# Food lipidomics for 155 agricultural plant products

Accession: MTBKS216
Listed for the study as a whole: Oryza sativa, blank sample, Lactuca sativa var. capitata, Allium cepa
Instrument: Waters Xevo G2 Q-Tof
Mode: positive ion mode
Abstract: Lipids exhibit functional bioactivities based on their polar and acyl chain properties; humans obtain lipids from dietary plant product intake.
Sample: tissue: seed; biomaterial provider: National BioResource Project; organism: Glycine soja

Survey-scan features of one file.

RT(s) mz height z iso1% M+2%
358 169.088 1.1e3 - - -
358 1012.782 1.0e3 - - -
358 399.349 9.6e2 - - -
358 780.530 8.0e2 - - -
358 371.313 7.2e2 - - -
358 890.740 7.1e2 - - -
358 241.141 6.4e2 - - -
358 868.722 5.8e2 - - -
360 444.401 8.0e2 - - -
360 205.085 6.8e2 - - -
362 712.489 1.7e3 1 46 -
362 914.742 9.6e2 - - -
362 139.076 6.0e2 - - -
364 882.702 1.7e3 - - -
364 147.931 1.7e3 - - -
364 992.707 1.6e3 - - -
364 965.755 1.2e3 1 85 -
364 614.576 9.6e2 - - -
364 1047.806 6.3e2 - - -
366 918.746 1.3e3 - - -
366 784.569 7.7e2 - - -
366 1009.778 7.5e2 - - -
369 973.805 1.8e3 - - -
369 947.763 1.6e3 - - -
369 251.185 1.2e3 - - -
369 876.709 8.8e2 - - -
369 420.310 6.5e2 - - -
371 724.618 2.3e3 - - -
371 397.382 1.8e3 - - -
371 952.751 1.8e3 - - -
371 977.810 1.1e3 - - -
371 399.343 1.1e3 - - -
371 976.825 1.0e3 - - -
371 111.082 1.0e3 - - -
373 995.760 1.5e3 - - -
373 1029.803 1.4e3 - - -
373 712.476 1.3e3 - - -
373 869.701 1.2e3 - - -
373 941.770 8.6e2 - - -
373 171.101 7.7e2 - - -
373 213.115 7.4e2 - - -
375 896.737 1.4e3 - - -
375 919.714 1.2e3 - - -
375 897.724 9.6e2 - - -
375 985.807 5.8e2 - - -
377 1006.813 2.0e3 - - -
377 967.772 1.1e3 - - -
377 833.692 9.5e2 - - -
379 900.697 1.6e3 - - -
379 901.718 1.3e3 - - -
379 668.654 1.1e3 - - -
379 870.671 1.1e3 - - -
379 786.606 1.0e3 - - -
379 889.691 9.9e2 - - -
379 967.746 8.6e2 - - -
379 193.143 6.9e2 - - -
381 725.619 2.2e3 1 28 -
381 688.487 1.1e3 - - -
381 868.704 9.4e2 - - -
383 1026.829 2.2e3 - - -
383 956.781 1.9e3 - - -
383 228.198 1.5e3 - - -
383 973.790 1.4e3 - - -
383 918.762 1.3e3 - - -
383 945.771 1.2e3 - - -
383 943.746 1.2e3 - - -
383 888.735 6.0e2 - - -
385 689.588 2.2e3 - - -
385 894.722 1.7e3 - - -
385 977.778 7.6e2 - - -
385 444.405 7.4e2 - - -
385 267.159 7.2e2 - - -
387 971.793 1.8e3 - - -
387 899.742 1.5e3 - - -
387 898.753 1.4e3 - - -
387 1049.824 1.1e3 - - -
387 978.769 9.4e2 - - -
387 183.099 9.3e2 - - -
387 998.815 8.9e2 - - -
389 972.811 1.5e3 - - -
389 227.130 1.3e3 - - -
389 986.826 1.3e3 - - -
389 944.789 9.5e2 - - -
389 963.742 6.3e2 - - -
391 1028.819 1.4e3 - - -
391 1002.804 1.4e3 - - -
391 991.790 8.4e2 - - -
391 288.188 7.4e2 - - -
391 151.095 6.7e2 - - -
391 123.082 6.2e2 - - -
392 990.806 2.2e3 - - -
392 1017.808 1.7e3 1 73 -
392 1030.798 7.6e2 - - -
392 974.813 7.0e2 - - -
394 923.760 2.3e3 - - -
394 965.789 2.0e3 1 87 -
394 1008.807 1.1e3 - - -
394 129.105 6.8e2 - - -
396 874.264 2.0e3 - - -
396 931.663 1.8e3 - - -
396 1008.768 1.4e3 - - -
396 946.772 1.4e3 - - -
396 211.132 1.2e3 - - -
396 1039.830 1.1e3 - - -
398 996.800 8.9e2 - - -
400 891.715 2.2e3 - - -
400 996.768 1.3e3 - - -
400 901.753 9.2e2 - - -
400 914.576 6.1e2 - - -
402 149.024 1.8e3 - - -
402 900.764 1.7e3 1 70 -
402 978.788 1.4e3 - - -
402 1029.838 9.3e2 - - -
402 229.143 6.4e2 - - -
404 713.483 6.6e2 - - -
404 695.457 6.4e2 - - -
405 992.792 1.4e3 - - -
405 993.829 1.1e3 - - -
405 899.772 8.8e2 - - -
405 986.801 6.5e2 - - -
406 392.286 2.2e3 1 27 -
406 772.272 1.9e3 - - -
406 957.787 1.9e3 - - -
406 958.765 1.6e3 - - -
406 874.749 1.0e3 - - -
406 129.102 1.0e3 - - -
406 1004.814 9.4e2 - - -
406 997.773 9.3e2 - - -
406 1044.863 6.0e2 - - -
408 959.794 1.7e3 - - -
408 921.742 1.4e3 - - -
408 992.810 1.3e3 - - -
408 188.958 1.1e3 - - -
408 193.144 8.3e2 - - -
408 255.162 6.4e2 - - -
408 1034.844 6.3e2 - - -
408 371.311 5.8e2 - - -
409 958.809 1.9e3 - - -
409 1030.842 1.7e3 - - -
409 894.697 9.5e2 - - -
409 688.505 6.9e2 - - -
409 957.832 6.9e2 - - -
409 942.825 6.6e2 - - -
409 868.710 6.2e2 - - -
409 967.767 6.1e2 1 76 -
409 205.084 5.8e2 - - -
411 889.674 2.1e3 - - -
411 1000.829 1.0e3 - - -
411 998.790 9.8e2 - - -
411 691.510 8.1e2 - - -
411 716.509 6.8e2 - - -
413 894.735 1.8e3 - - -
413 947.753 1.6e3 - - -
413 967.809 1.2e3 - - -
413 942.778 1.0e3 - - -
415 1028.841 1.6e3 - - -
415 1041.845 1.5e3 - - -
415 914.617 8.6e2 - - -
415 1011.821 8.3e2 - - -
415 865.682 6.9e2 - - -
417 947.783 2.2e3 1 87 -
419 982.791 2.2e3 - - -
419 872.723 2.1e3 - - -
419 873.744 2.0e3 - - -
419 900.793 8.6e2 - - -
419 782.575 8.6e2 - - -
419 994.828 7.9e2 - - -
419 1018.836 7.2e2 - - -
420 935.716 1.6e3 - - -
420 881.766 1.5e3 - - -
420 227.132 1.3e3 - - -
420 872.753 1.0e3 - - -
420 103.112 1.0e3 - - -
420 371.314 7.6e2 - - -
420 718.531 6.5e2 - - -
422 960.806 2.1e3 1 73 19
422 716.533 1.1e3 - - -
422 881.724 9.2e2 - - -
422 399.345 9.2e2 - - -
422 720.633 7.3e2 - - -
423 893.786 1.9e3 - - -
423 709.642 1.2e3 - - -
423 237.166 6.3e2 - - -
424 708.649 2.2e3 - - -
424 780.538 5.8e2 - - -
426 970.781 1.1e3 - - -
428 923.767 1.8e3 - - -
428 902.767 1.7e3 - - -
428 909.680 1.6e3 - - -
428 912.251 1.4e3 - - -
430 855.739 2.3e3 - - -
430 1016.854 1.3e3 - - -
430 968.801 9.9e2 - - -
432 714.514 2.1e3 - - -
432 934.683 1.7e3 - - -
432 914.636 1.7e3 - - -
432 1000.814 1.3e3 - - -
432 876.739 1.2e3 1 42 -
432 970.809 8.0e2 - - -
432 153.090 7.6e2 - - -
